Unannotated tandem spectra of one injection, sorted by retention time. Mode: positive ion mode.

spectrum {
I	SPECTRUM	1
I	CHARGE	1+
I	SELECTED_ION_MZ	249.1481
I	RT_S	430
|Ion m/z|INTENSITY|
|:---|:---|
|93.0699|112|
|101.0600|111|
|107.0854|131|
|118.0651|108|
|119.0857|152|
|145.1006|142|
|161.0962|134|
|175.0752|107|
|175.1116|125|
|182.0496|210|
|189.0916|175|
|189.1273|153|
|190.1215|112|
|203.1067|158|
|203.1440|145|
|231.1018|125|
|231.1383|219|
|249.1473|999|
}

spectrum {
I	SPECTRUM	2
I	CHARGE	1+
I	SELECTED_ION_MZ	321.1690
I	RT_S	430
|Ion m/z|INTENSITY|
|:---|:---|
|107.0855|153|
|109.0647|137|
|119.0858|218|
|121.1011|152|
|133.1012|148|
|135.0805|139|
|159.1174|162|
|171.1166|153|
|197.1332|134|
|243.1366|149|
|257.1536|217|
|261.1486|158|
|275.1641|187|
|285.1488|159|
|303.1588|290|
|305.1376|174|
|305.1743|146|
|321.1685|999|
}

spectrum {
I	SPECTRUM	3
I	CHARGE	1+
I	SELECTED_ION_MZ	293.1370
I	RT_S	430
|Ion m/z|INTENSITY|
|:---|:---|
|105.0702|164|
|107.0856|171|
|109.0649|172|
|119.0858|224|
|143.1069|183|
|145.1012|189|
|159.1169|197|
|173.0965|187|
|187.1121|187|
|201.1275|195|
|215.1071|214|
|231.1383|250|
|233.1179|226|
|262.1441|164|
|275.1614|174|
|276.1968|384|
|277.1434|246|
|293.1369|999|
}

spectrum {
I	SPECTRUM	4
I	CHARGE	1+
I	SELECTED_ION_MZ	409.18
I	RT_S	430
|Ion m/z|INTENSITY|
|:---|:---|
|95.0856|210|
|107.0856|234|
|109.0647|223|
|119.0857|230|
|133.1012|216|
|145.1013|200|
|171.1169|215|
|271.1320|210|
|315.1581|252|
|329.1747|244|
|333.1694|287|
|347.1480|226|
|347.1857|336|
|357.1707|198|
|375.1425|199|
|375.1822|358|
|393.1960|260|
|409.1826|999|
}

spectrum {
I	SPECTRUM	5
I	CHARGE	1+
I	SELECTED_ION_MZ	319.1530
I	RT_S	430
|Ion m/z|INTENSITY|
|:---|:---|
|93.0700|114|
|95.0857|130|
|107.0855|119|
|119.0857|127|
|145.1013|176|
|157.1012|137|
|171.1167|181|
|185.1318|146|
|199.1120|114|
|213.1281|115|
|217.1228|117|
|227.1442|136|
|241.1219|112|
|255.1391|139|
|273.1483|168|
|301.1428|280|
|301.1796|179|
|319.1526|999|
}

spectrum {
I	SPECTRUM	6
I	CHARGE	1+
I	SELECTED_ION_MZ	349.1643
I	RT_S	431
|Ion m/z|INTENSITY|
|:---|:---|
|95.0857|142|
|107.0857|134|
|119.0858|170|
|135.0443|167|
|145.1014|185|
|171.1169|177|
|173.0975|128|
|243.1378|131|
|257.1528|138|
|285.1480|212|
|287.1635|181|
|303.1587|130|
|313.1426|151|
|315.1585|167|
|331.1536|219|
|331.1905|143|
|333.1700|256|
|349.1630|999|
}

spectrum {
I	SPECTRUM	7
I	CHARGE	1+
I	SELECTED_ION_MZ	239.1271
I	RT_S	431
|Ion m/z|INTENSITY|
|:---|:---|
|93.0698|30|
|95.0493|40|
|101.0599|39|
|105.0336|999|
|106.0370|99|
|107.0856|28|
|119.0857|33|
|121.1011|76|
|123.0805|263|
|133.1012|42|
|161.0965|30|
|163.0756|813|
|163.1120|45|
|164.0788|111|
|179.1067|46|
|193.1222|30|
|207.1020|34|
|239.1264|116|
}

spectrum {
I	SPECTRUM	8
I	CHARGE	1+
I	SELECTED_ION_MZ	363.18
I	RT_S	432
|Ion m/z|INTENSITY|
|:---|:---|
|81.0701|136|
|107.0858|192|
|109.0649|129|
|133.1013|144|
|145.1015|139|
|149.0232|149|
|161.0964|143|
|171.1165|155|
|257.1531|142|
|299.1636|217|
|317.1745|193|
|327.1588|181|
|329.1746|200|
|345.1695|278|
|346.1703|136|
|347.1497|178|
|347.1857|143|
|363.1790|999|
}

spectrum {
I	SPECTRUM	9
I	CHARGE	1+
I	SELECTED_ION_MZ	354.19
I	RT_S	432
|Ion m/z|INTENSITY|
|:---|:---|
|81.0702|333|
|87.0443|999|
|99.0441|325|
|105.0703|334|
|107.0858|324|
|121.1012|333|
|145.1011|408|
|173.0963|432|
|191.1642|374|
|217.1228|317|
|231.1387|378|
|245.1538|414|
|259.1324|490|
|273.1488|530|
|291.1587|634|
|301.1433|341|
|319.1534|807|
|337.1646|579|
}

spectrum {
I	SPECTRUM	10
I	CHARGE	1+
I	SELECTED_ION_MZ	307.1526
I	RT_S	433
|Ion m/z|INTENSITY|
|:---|:---|
|81.0701|238|
|95.0855|239|
|107.0858|295|
|113.0598|530|
|119.0854|284|
|123.0806|237|
|129.0547|308|
|133.1012|243|
|145.1012|277|
|151.0760|280|
|159.1172|285|
|201.1271|226|
|229.1219|224|
|247.1320|256|
|261.1483|254|
|289.1433|329|
|289.1792|361|
|307.1520|999|
}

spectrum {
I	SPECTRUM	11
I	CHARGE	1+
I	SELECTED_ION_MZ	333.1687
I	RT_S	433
|Ion m/z|INTENSITY|
|:---|:---|
|95.0856|150|
|107.0856|191|
|109.0647|123|
|119.0856|173|
|121.0650|142|
|143.0855|125|
|145.1011|160|
|171.1173|143|
|173.0961|128|
|227.1429|150|
|255.1365|124|
|269.1531|222|
|273.1487|124|
|287.1637|181|
|301.1426|137|
|315.1581|310|
|315.1950|138|
|333.1680|999|
}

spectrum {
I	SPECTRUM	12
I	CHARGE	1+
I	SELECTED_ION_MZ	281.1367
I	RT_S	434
|Ion m/z|INTENSITY|
|:---|:---|
|105.0700|107|
|107.0857|133|
|109.0648|127|
|119.0857|143|
|123.0805|114|
|133.1013|159|
|145.1012|104|
|161.0963|168|
|175.1126|155|
|189.0917|148|
|203.1065|167|
|203.1429|120|
|219.1383|114|
|221.1171|118|
|247.1335|114|
|263.1643|149|
|265.1435|153|
|281.1363|999|
}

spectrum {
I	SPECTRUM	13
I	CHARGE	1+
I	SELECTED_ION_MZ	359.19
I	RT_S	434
|Ion m/z|INTENSITY|
|:---|:---|
|81.0702|754|
|93.0702|680|
|95.0492|611|
|109.0651|842|
|111.0441|624|
|113.0597|612|
|119.0857|727|
|121.1012|605|
|123.0803|748|
|145.1015|665|
|171.1173|625|
|173.0957|712|
|187.1118|612|
|213.1464|636|
|215.1068|734|
|319.1511|731|
|341.1375|786|
|341.1748|999|
}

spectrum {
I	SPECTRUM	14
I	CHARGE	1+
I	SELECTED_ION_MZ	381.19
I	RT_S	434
|Ion m/z|INTENSITY|
|:---|:---|
|93.0698|311|
|101.0598|354|
|109.0647|278|
|115.0754|440|
|119.0860|369|
|121.1010|285|
|135.0803|292|
|145.1012|316|
|159.1167|280|
|215.1075|287|
|319.1843|289|
|329.1747|298|
|347.1476|314|
|347.1859|690|
|363.1800|295|
|365.1579|417|
|365.1980|367|
|381.1924|999|
}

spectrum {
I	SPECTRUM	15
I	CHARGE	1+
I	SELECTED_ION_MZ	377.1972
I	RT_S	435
|Ion m/z|INTENSITY|
|:---|:---|
|95.0856|178|
|105.0699|270|
|107.0856|242|
|119.0855|200|
|121.1013|174|
|133.1013|171|
|145.1015|184|
|173.0963|176|
|281.1529|185|
|297.1474|177|
|299.1647|197|
|313.1787|177|
|315.1584|322|
|343.1545|322|
|359.1485|175|
|359.1859|238|
|361.1641|487|
|377.1953|999|
}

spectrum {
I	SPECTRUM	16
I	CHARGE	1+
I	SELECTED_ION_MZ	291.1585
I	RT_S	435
|Ion m/z|INTENSITY|
|:---|:---|
|105.0699|225|
|107.0855|294|
|119.0855|311|
|143.0857|232|
|145.1015|293|
|157.1015|205|
|159.1172|260|
|171.1175|298|
|185.1321|279|
|199.1114|215|
|217.1226|218|
|227.1435|209|
|231.1013|232|
|231.1382|276|
|245.1540|229|
|273.1486|447|
|273.1843|205|
|291.1581|999|
}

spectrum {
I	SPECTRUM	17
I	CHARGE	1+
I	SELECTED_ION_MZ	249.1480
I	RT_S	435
|Ion m/z|INTENSITY|
|:---|:---|
|81.0702|90|
|107.0856|116|
|119.0857|138|
|131.0859|101|
|133.1010|107|
|145.1013|129|
|147.0809|86|
|161.0959|118|
|161.1328|93|
|175.0762|103|
|175.1124|79|
|189.0912|165|
|189.1273|158|
|203.1437|109|
|231.1019|139|
|231.1384|224|
|232.0989|120|
|249.1471|999|
}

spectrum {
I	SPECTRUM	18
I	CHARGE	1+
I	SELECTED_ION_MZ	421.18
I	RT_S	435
|Ion m/z|INTENSITY|
|:---|:---|
|83.0494|111|
|93.0700|146|
|95.0856|119|
|109.0649|109|
|111.0444|125|
|119.0857|120|
|123.0806|118|
|133.1015|116|
|145.1013|108|
|149.0965|111|
|161.0961|102|
|171.1169|104|
|175.1122|101|
|261.1100|107|
|341.1752|138|
|387.1795|167|
|405.1913|120|
|421.1815|999|
}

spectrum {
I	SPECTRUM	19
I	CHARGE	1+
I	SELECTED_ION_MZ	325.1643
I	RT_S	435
|Ion m/z|INTENSITY|
|:---|:---|
|81.0702|338|
|121.1012|488|
|123.0805|326|
|133.1015|370|
|135.0806|363|
|145.1015|372|
|149.0963|351|
|159.1168|400|
|187.1121|323|
|201.1283|378|
|205.1230|326|
|245.1539|317|
|247.1325|332|
|261.1485|426|
|291.1591|329|
|307.1544|331|
|309.1693|510|
|325.1631|999|
}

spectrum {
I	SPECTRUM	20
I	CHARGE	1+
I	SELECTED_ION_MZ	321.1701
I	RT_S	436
|Ion m/z|INTENSITY|
|:---|:---|
|93.0700|180|
|107.0856|197|
|119.0855|178|
|121.1014|203|
|145.1013|184|
|157.1016|186|
|159.1173|208|
|173.0965|222|
|173.1321|192|
|201.1274|180|
|215.1440|183|
|257.1540|244|
|261.1488|190|
|275.1639|190|
|303.1583|388|
|304.1599|196|
|305.1373|178|
|321.1683|999|
}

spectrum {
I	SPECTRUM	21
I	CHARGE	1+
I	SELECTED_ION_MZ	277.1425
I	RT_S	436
|Ion m/z|INTENSITY|
|:---|:---|
|91.0545|249|
|99.0442|324|
|105.0697|226|
|109.0650|180|
|111.0443|170|
|121.1013|183|
|143.0704|249|
|153.0547|198|
|157.1015|189|
|159.0807|194|
|171.1164|217|
|213.9225|290|
|217.1221|244|
|231.1389|331|
|246.1138|167|
|259.1335|310|
|261.1496|229|
|277.1422|999|
}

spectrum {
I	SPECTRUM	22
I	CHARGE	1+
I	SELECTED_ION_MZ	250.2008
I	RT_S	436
|Ion m/z|INTENSITY|
|:---|:---|
|105.0699|491|
|107.0856|711|
|119.0856|532|
|121.1015|500|
|145.1010|742|
|159.0807|510|
|159.1167|724|
|163.1118|498|
|173.0965|591|
|173.1326|544|
|177.0916|660|
|177.1272|570|
|191.1067|999|
|205.1226|913|
|205.1595|493|
|219.1006|548|
|233.1172|946|
|233.1537|954|
}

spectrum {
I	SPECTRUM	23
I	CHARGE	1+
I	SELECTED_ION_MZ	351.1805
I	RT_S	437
|Ion m/z|INTENSITY|
|:---|:---|
|107.0856|268|
|113.0598|282|
|119.0856|294|
|145.1014|236|
|159.1168|244|
|173.1320|235|
|273.1480|280|
|287.1633|235|
|289.1432|298|
|305.1740|236|
|315.1577|302|
|317.1382|256|
|317.1702|271|
|333.1685|340|
|334.1734|236|
|335.1522|322|
|335.1820|334|
|351.1796|999|
}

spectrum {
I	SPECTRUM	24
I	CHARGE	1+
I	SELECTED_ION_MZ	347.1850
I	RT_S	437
|Ion m/z|INTENSITY|
|:---|:---|
|93.0700|166|
|95.0856|145|
|107.0855|196|
|109.0649|141|
|109.1010|182|
|145.1013|171|
|157.1015|214|
|203.1068|145|
|241.1229|143|
|269.1536|154|
|283.1688|219|
|287.1649|139|
|301.1429|144|
|301.1793|186|
|329.1378|158|
|329.1753|340|
|331.1540|189|
|347.1848|999|
}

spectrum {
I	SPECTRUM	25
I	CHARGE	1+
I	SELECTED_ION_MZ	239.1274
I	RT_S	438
|Ion m/z|INTENSITY|
|:---|:---|
|91.0542|16|
|93.0702|15|
|95.0493|30|
|105.0336|999|
|106.0369|94|
|107.0856|19|
|119.0858|24|
|121.1013|13|
|133.1012|22|
|135.1167|17|
|161.0965|24|
|163.0755|840|
|164.0789|114|
|179.1068|31|
|181.0858|25|
|193.1228|19|
|207.1031|14|
|239.1261|113|
}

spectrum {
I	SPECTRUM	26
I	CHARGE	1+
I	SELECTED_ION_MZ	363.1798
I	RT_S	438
|Ion m/z|INTENSITY|
|:---|:---|
|85.0650|146|
|107.0858|171|
|119.0857|155|
|123.0807|134|
|145.1013|137|
|167.1068|157|
|171.1165|160|
|285.1479|167|
|299.1637|167|
|303.1585|155|
|317.1754|137|
|327.1582|129|
|329.1382|131|
|329.1746|189|
|345.1694|257|
|347.1515|156|
|347.1851|171|
|363.1790|999|
}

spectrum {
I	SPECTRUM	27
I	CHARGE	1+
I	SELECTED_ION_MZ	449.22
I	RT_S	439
|Ion m/z|INTENSITY|
|:---|:---|
|93.0700|271|
|95.0493|301|
|95.0856|322|
|105.0700|299|
|107.0855|315|
|119.0858|370|
|121.0649|254|
|121.1014|316|
|133.1013|351|
|135.0806|287|
|143.0858|252|
|145.1015|268|
|159.0804|257|
|177.0913|274|
|415.1736|278|
|433.1886|324|
|447.3476|315|
|449.2262|999|
}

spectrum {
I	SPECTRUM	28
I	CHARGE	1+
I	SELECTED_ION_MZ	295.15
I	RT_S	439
|Ion m/z|INTENSITY|
|:---|:---|
|93.0700|189|
|95.0856|209|
|107.0857|219|
|133.1011|193|
|171.1171|200|
|175.1122|249|
|189.0912|207|
|189.1278|192|
|203.1069|191|
|217.1222|281|
|231.1381|219|
|233.1541|237|
|235.1332|189|
|249.1491|194|
|261.1489|271|
|277.1430|239|
|279.1590|329|
|295.1521|999|
}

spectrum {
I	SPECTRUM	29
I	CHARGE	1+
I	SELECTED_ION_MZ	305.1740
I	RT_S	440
|Ion m/z|INTENSITY|
|:---|:---|
|109.0649|206|
|111.0439|229|
|119.0855|238|
|121.0648|216|
|145.1013|220|
|157.1009|286|
|159.1174|202|
|171.0653|230|
|171.1170|195|
|185.0961|193|
|185.1321|201|
|199.1127|238|
|219.1741|262|
|229.1227|202|
|245.1535|205|
|259.1670|239|
|287.1640|403|
|305.1735|999|
}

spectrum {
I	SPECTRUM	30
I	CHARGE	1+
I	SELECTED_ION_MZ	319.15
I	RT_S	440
|Ion m/z|INTENSITY|
|:---|:---|
|93.0701|110|
|95.0855|110|
|107.0855|120|
|119.0857|138|
|121.0285|196|
|133.1009|143|
|157.1009|116|
|171.1167|179|
|185.1326|157|
|213.1273|129|
|217.1231|111|
|227.1436|110|
|273.1508|153|
|273.1848|128|
|283.1689|113|
|301.1432|189|
|301.1799|208|
|319.1526|999|
}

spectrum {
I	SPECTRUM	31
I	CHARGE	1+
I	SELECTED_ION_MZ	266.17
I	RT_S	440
|Ion m/z|INTENSITY|
|:---|:---|
|87.0441|362|
|107.0855|228|
|111.0805|228|
|119.0859|297|
|133.1014|285|
|147.0811|250|
|161.0965|259|
|161.1327|224|
|175.1124|220|
|189.1277|231|
|191.1069|225|
|207.1004|229|
|207.1363|255|
|217.1226|243|
|231.1387|286|
|235.1329|387|
|249.1480|470|
|266.1691|999|
}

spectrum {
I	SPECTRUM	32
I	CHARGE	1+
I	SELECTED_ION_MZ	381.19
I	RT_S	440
|Ion m/z|INTENSITY|
|:---|:---|
|83.0495|292|
|107.0855|309|
|109.0651|303|
|119.0853|318|
|145.1011|300|
|149.0964|271|
|157.1015|283|
|203.1066|273|
|243.1383|270|
|257.1541|275|
|301.1798|335|
|305.1379|270|
|319.1537|369|
|347.1487|305|
|347.1863|475|
|365.1574|380|
|365.1989|401|
|381.1928|999|
}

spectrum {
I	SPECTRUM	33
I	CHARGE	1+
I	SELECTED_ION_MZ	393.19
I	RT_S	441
|Ion m/z|INTENSITY|
|:---|:---|
|105.0701|204|
|107.0854|231|
|109.1013|186|
|111.0441|385|
|119.0859|205|
|123.0805|189|
|133.1018|187|
|157.1016|214|
|183.1173|207|
|217.1049|231|
|313.1799|188|
|315.1588|241|
|331.1535|205|
|331.1899|210|
|359.1816|262|
|377.1586|190|
|377.2014|247|
|393.1892|999|
}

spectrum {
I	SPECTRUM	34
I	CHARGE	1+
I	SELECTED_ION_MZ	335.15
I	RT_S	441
|Ion m/z|INTENSITY|
|:---|:---|
|95.0856|163|
|105.0699|160|
|119.0854|169|
|133.1012|165|
|145.1017|170|
|157.1225|161|
|159.1172|198|
|171.1170|169|
|173.0962|207|
|243.1382|243|
|271.1700|196|
|289.1794|156|
|299.1636|200|
|301.1429|191|
|317.1378|240|
|317.1749|302|
|319.1548|209|
|335.1466|999|
}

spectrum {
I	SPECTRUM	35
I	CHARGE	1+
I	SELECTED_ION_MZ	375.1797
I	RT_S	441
|Ion m/z|INTENSITY|
|:---|:---|
|95.0856|85|
|109.0649|94|
|119.0858|78|
|133.1015|91|
|145.1010|79|
|157.1009|100|
|171.1166|75|
|173.0964|95|
|189.0909|84|
|223.1488|72|
|269.1531|74|
|311.1641|93|
|313.1783|83|
|329.1729|85|
|335.1465|83|
|357.1694|120|
|359.1482|75|
|375.1789|999|
}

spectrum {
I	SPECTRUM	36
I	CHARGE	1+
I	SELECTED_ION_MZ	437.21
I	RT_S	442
|Ion m/z|INTENSITY|
|:---|:---|
|83.0494|697|
|93.0700|865|
|95.0492|738|
|95.0857|793|
|109.0648|926|
|119.0857|947|
|121.0650|886|
|133.1012|774|
|135.0803|730|
|137.0594|699|
|145.1014|718|
|343.1549|759|
|357.1704|999|
|361.1653|778|
|375.1799|894|
|403.1748|904|
|405.1887|722|
|421.1845|776|
}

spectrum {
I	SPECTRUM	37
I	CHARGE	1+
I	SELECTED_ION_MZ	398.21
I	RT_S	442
|Ion m/z|INTENSITY|
|:---|:---|
|95.0857|410|
|107.0857|403|
|111.0444|692|
|119.0856|387|
|157.1017|375|
|161.0965|403|
|165.0913|392|
|173.0961|378|
|229.1228|393|
|285.1486|427|
|299.1638|420|
|303.1591|484|
|317.1750|461|
|335.1868|725|
|345.1695|386|
|350.1094|598|
|363.1812|999|
|381.1961|417|
}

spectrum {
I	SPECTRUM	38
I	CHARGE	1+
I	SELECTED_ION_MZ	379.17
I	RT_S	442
|Ion m/z|INTENSITY|
|:---|:---|
|107.0857|199|
|109.0654|213|
|119.0859|206|
|121.0649|213|
|133.1013|198|
|157.1010|235|
|171.1169|212|
|173.0962|205|
|197.1328|187|
|285.1487|175|
|299.1647|276|
|315.1582|226|
|317.1748|243|
|327.1600|227|
|345.1697|481|
|361.1622|250|
|363.1805|404|
|379.1730|999|
}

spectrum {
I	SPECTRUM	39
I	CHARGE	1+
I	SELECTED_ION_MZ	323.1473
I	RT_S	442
|Ion m/z|INTENSITY|
|:---|:---|
|107.0856|270|
|109.0649|296|
|119.0858|223|
|133.1015|334|
|159.1170|249|
|161.0965|249|
|175.1119|237|
|185.1320|236|
|197.0124|417|
|247.1330|246|
|259.1692|229|
|283.1303|253|
|287.1636|243|
|289.1431|247|
|291.1222|292|
|305.1739|300|
|307.1529|320|
|323.1464|999|
}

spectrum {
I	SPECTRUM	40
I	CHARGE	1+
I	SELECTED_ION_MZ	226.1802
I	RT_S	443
|Ion m/z|INTENSITY|
|:---|:---|
|81.0701|282|
|83.0858|250|
|93.0700|141|
|95.0857|244|
|97.1013|154|
|107.0856|261|
|121.1013|214|
|149.0963|118|
|153.0911|128|
|163.1483|311|
|173.1329|95|
|180.1748|664|
|181.1587|117|
|181.1779|112|
|195.1015|97|
|208.1699|155|
|209.1536|819|
|226.1805|999|
}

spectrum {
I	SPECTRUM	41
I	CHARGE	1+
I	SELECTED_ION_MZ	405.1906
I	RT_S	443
|Ion m/z|INTENSITY|
|:---|:---|
|93.0702|115|
|105.0701|110|
|107.0856|135|
|111.0442|104|
|119.0857|137|
|121.0648|136|
|121.1012|129|
|133.1014|142|
|135.0805|137|
|147.0808|129|
|149.0963|104|
|157.1016|130|
|169.1011|106|
|171.1168|148|
|371.1857|136|
|387.1812|166|
|389.1953|129|
|405.1897|999|
}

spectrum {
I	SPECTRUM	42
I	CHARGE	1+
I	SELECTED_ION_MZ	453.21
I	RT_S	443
|Ion m/z|INTENSITY|
|:---|:---|
|93.0700|166|
|95.0492|168|
|99.0443|182|
|107.0856|255|
|109.0651|171|
|109.1014|169|
|119.0858|192|
|133.1012|200|
|135.0806|197|
|147.0808|186|
|149.0961|157|
|171.1169|222|
|241.1227|164|
|377.1584|176|
|391.1739|155|
|401.1961|158|
|447.3476|189|
|453.2098|999|
}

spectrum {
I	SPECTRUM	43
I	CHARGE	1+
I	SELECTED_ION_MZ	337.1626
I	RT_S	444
|Ion m/z|INTENSITY|
|:---|:---|
|99.0442|464|
|107.0855|255|
|119.0854|221|
|133.1012|256|
|145.1012|273|
|157.1019|244|
|159.0654|460|
|175.1123|233|
|217.1223|247|
|231.1382|233|
|235.1328|314|
|245.1535|253|
|259.1338|223|
|273.1485|222|
|303.1584|329|
|319.1537|345|
|321.1694|355|
|337.1626|999|
}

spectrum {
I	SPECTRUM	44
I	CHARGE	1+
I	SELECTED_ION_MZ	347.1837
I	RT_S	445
|Ion m/z|INTENSITY|
|:---|:---|
|107.0855|572|
|119.0854|682|
|123.0806|518|
|157.1012|580|
|159.1167|587|
|171.1164|584|
|197.1325|532|
|243.1377|540|
|257.1549|579|
|271.1328|515|
|271.1714|564|
|285.1484|604|
|287.1640|718|
|303.1574|642|
|315.1581|577|
|331.1573|999|
|331.1907|889|
|333.1698|927|
}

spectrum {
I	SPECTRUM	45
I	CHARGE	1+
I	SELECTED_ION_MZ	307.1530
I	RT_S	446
|Ion m/z|INTENSITY|
|:---|:---|
|85.0651|196|
|101.0598|321|
|107.0856|237|
|119.0856|212|
|121.1013|299|
|141.0544|278|
|145.1016|231|
|173.0962|212|
|229.1224|211|
|229.1438|429|
|247.1330|222|
|259.1534|220|
|261.1480|291|
|266.1728|470|
|289.1432|284|
|289.1798|265|
|291.1575|188|
|307.1522|999|
}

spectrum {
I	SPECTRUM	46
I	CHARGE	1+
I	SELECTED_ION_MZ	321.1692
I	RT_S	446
|Ion m/z|INTENSITY|
|:---|:---|
|93.0700|152|
|95.0856|143|
|101.0601|184|
|119.0859|195|
|121.1013|152|
|133.1012|254|
|145.1012|153|
|157.1014|164|
|159.1173|161|
|171.1171|168|
|215.1085|159|
|229.1223|145|
|243.1382|213|
|257.1522|163|
|261.1483|189|
|275.1633|149|
|303.1582|257|
|321.1685|999|
}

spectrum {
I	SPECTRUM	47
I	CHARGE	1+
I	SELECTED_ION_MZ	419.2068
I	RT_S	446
|Ion m/z|INTENSITY|
|:---|:---|
|93.0701|152|
|95.0493|125|
|95.0858|122|
|97.0650|120|
|107.0858|134|
|109.0649|157|
|109.1015|128|
|111.0442|143|
|123.0806|134|
|133.1014|152|
|145.1013|123|
|157.1015|117|
|183.1166|132|
|355.1900|123|
|357.1693|121|
|401.1961|141|
|403.1749|141|
|419.2061|999|
}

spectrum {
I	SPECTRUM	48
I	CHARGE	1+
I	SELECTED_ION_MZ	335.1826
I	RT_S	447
|Ion m/z|INTENSITY|
|:---|:---|
|95.0858|204|
|107.0858|244|
|109.0648|219|
|121.1014|243|
|133.1013|270|
|145.1014|224|
|159.1171|220|
|171.1161|256|
|185.1325|223|
|187.1121|210|
|215.1070|242|
|229.1227|228|
|243.1380|218|
|257.1539|239|
|317.1385|220|
|317.1746|489|
|319.1545|322|
|335.1841|999|
}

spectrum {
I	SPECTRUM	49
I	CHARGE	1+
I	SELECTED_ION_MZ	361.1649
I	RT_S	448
|Ion m/z|INTENSITY|
|:---|:---|
|105.0701|83|
|109.0651|81|
|119.0857|99|
|121.1011|79|
|123.0804|81|
|133.1011|78|
|155.0703|122|
|157.1014|71|
|171.1168|76|
|227.1066|78|
|241.1220|82|
|269.1530|95|
|297.1471|91|
|315.1579|78|
|327.1595|82|
|343.1533|133|
|345.1585|114|
|361.1628|999|
}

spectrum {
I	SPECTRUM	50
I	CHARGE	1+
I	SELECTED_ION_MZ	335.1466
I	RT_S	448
|Ion m/z|INTENSITY|
|:---|:---|
|95.0855|194|
|107.0855|219|
|109.0648|184|
|119.0853|260|
|121.1012|176|
|133.1013|175|
|159.1172|212|
|161.0962|177|
|171.1170|227|
|187.1116|170|
|257.1530|205|
|271.1690|335|
|289.1797|202|
|299.1645|237|
|317.1372|198|
|317.1747|363|
|319.1536|321|
|335.1468|999|
}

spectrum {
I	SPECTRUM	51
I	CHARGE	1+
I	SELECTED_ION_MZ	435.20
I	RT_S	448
|Ion m/z|INTENSITY|
|:---|:---|
|81.0701|156|
|93.0701|183|
|95.0855|182|
|105.0700|170|
|107.0857|166|
|109.0649|163|
|119.0856|191|
|121.1013|182|
|123.0805|160|
|133.1013|171|
|145.1015|211|
|159.1171|159|
|173.0964|168|
|197.1330|151|
|383.1859|151|
|401.1979|187|
|419.2097|156|
|435.2031|999|
}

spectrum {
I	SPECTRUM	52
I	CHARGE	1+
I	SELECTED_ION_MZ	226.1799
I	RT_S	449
|Ion m/z|INTENSITY|
|:---|:---|
|81.0701|109|
|83.0858|62|
|93.0701|88|
|95.0854|127|
|100.1121|117|
|107.0855|155|
|121.1012|101|
|135.0805|77|
|149.0960|92|
|153.0909|68|
|167.0713|64|
|167.1069|114|
|180.1747|205|
|195.1015|104|
|208.1697|478|
|209.1537|118|
|209.1722|64|
|226.1805|999|
}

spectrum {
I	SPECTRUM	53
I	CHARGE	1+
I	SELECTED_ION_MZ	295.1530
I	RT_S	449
|Ion m/z|INTENSITY|
|:---|:---|
|81.0702|236|
|107.0856|267|
|119.0856|310|
|133.1008|268|
|135.0805|234|
|147.1167|224|
|175.1120|240|
|177.0913|207|
|189.1280|335|
|217.1224|302|
|219.1375|282|
|233.1533|384|
|235.1334|226|
|249.1481|248|
|261.1480|623|
|277.1440|249|
|279.1590|379|
|295.1516|999|
}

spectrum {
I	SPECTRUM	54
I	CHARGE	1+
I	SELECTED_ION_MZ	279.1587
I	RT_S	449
|Ion m/z|INTENSITY|
|:---|:---|
|81.0703|253|
|99.0440|698|
|100.0476|251|
|107.0857|261|
|119.0856|265|
|143.0701|443|
|144.0737|434|
|145.1015|256|
|149.0237|256|
|159.1169|340|
|173.1327|334|
|175.1119|247|
|187.1118|265|
|201.1265|331|
|219.1372|357|
|233.1536|352|
|261.1491|448|
|279.1587|999|
}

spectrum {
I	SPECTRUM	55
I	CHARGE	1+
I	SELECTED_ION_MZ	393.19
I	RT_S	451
|Ion m/z|INTENSITY|
|:---|:---|
|87.0441|346|
|95.0855|172|
|101.0598|202|
|105.0700|183|
|107.0855|182|
|121.1012|172|
|155.0705|330|
|161.0959|175|
|173.0808|224|
|173.0963|171|
|269.1531|203|
|331.1909|199|
|333.1691|176|
|359.1483|187|
|359.1876|295|
|377.1591|190|
|377.2009|221|
|393.1897|999|
}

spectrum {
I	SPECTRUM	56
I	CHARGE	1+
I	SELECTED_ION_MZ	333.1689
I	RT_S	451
|Ion m/z|INTENSITY|
|:---|:---|
|81.0700|114|
|95.0858|153|
|105.0700|157|
|119.0857|125|
|133.1016|128|
|145.1012|165|
|157.1015|118|
|159.1170|127|
|171.1170|126|
|185.1322|165|
|187.1120|116|
|227.1064|116|
|271.1687|114|
|273.1463|147|
|287.1636|197|
|315.1590|199|
|315.1956|114|
|333.1679|999|
}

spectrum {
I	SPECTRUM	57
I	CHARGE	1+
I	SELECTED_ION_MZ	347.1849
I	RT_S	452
|Ion m/z|INTENSITY|
|:---|:---|
|95.0491|147|
|95.0856|153|
|107.0854|204|
|109.0649|172|
|119.0858|207|
|133.1010|140|
|145.1011|145|
|157.1015|167|
|159.1171|138|
|161.0960|138|
|255.1377|136|
|269.1531|139|
|283.1684|163|
|285.1484|139|
|301.1792|168|
|311.1633|132|
|329.1741|227|
|347.1847|999|
}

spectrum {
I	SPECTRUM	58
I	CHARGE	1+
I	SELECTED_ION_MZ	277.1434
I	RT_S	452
|Ion m/z|INTENSITY|
|:---|:---|
|89.0599|210|
|99.0441|989|
|107.0704|82|
|115.0755|87|
|143.0703|999|
|145.1226|135|
|163.1332|199|
|199.1116|76|
|203.1068|81|
|213.9232|102|
|217.1230|115|
|231.1379|100|
|245.1169|116|
|246.1151|93|
|259.1324|91|
|260.1412|85|
|261.1490|92|
|277.1424|394|
}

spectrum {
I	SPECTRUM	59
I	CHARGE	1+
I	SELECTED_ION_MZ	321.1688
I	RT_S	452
|Ion m/z|INTENSITY|
|:---|:---|
|101.0598|404|
|105.0698|148|
|107.0855|144|
|119.0854|129|
|157.1009|141|
|159.1169|125|
|173.1323|125|
|183.1165|128|
|187.1115|128|
|201.1269|146|
|215.1075|147|
|229.1223|125|
|243.1379|184|
|257.1534|167|
|275.1642|183|
|281.1164|145|
|303.1582|273|
|321.1679|999|
}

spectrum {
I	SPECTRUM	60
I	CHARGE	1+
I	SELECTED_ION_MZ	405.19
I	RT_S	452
|Ion m/z|INTENSITY|
|:---|:---|
|105.0700|106|
|107.0855|135|
|119.0855|160|
|121.0647|109|
|121.1012|145|
|131.0856|114|
|133.1012|133|
|145.1013|145|
|147.0802|108|
|147.1168|117|
|159.1174|112|
|161.0963|108|
|199.1120|108|
|209.1328|110|
|343.1900|126|
|387.1811|132|
|389.1869|124|
|405.1889|999|
}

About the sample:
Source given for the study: environmental samples
Instrument: Q Exactive
Preparation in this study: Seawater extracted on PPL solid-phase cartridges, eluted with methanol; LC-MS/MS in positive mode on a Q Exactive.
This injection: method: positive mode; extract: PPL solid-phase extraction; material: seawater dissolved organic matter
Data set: Marine DOM Hawaii K-Bay Survey
MassIVE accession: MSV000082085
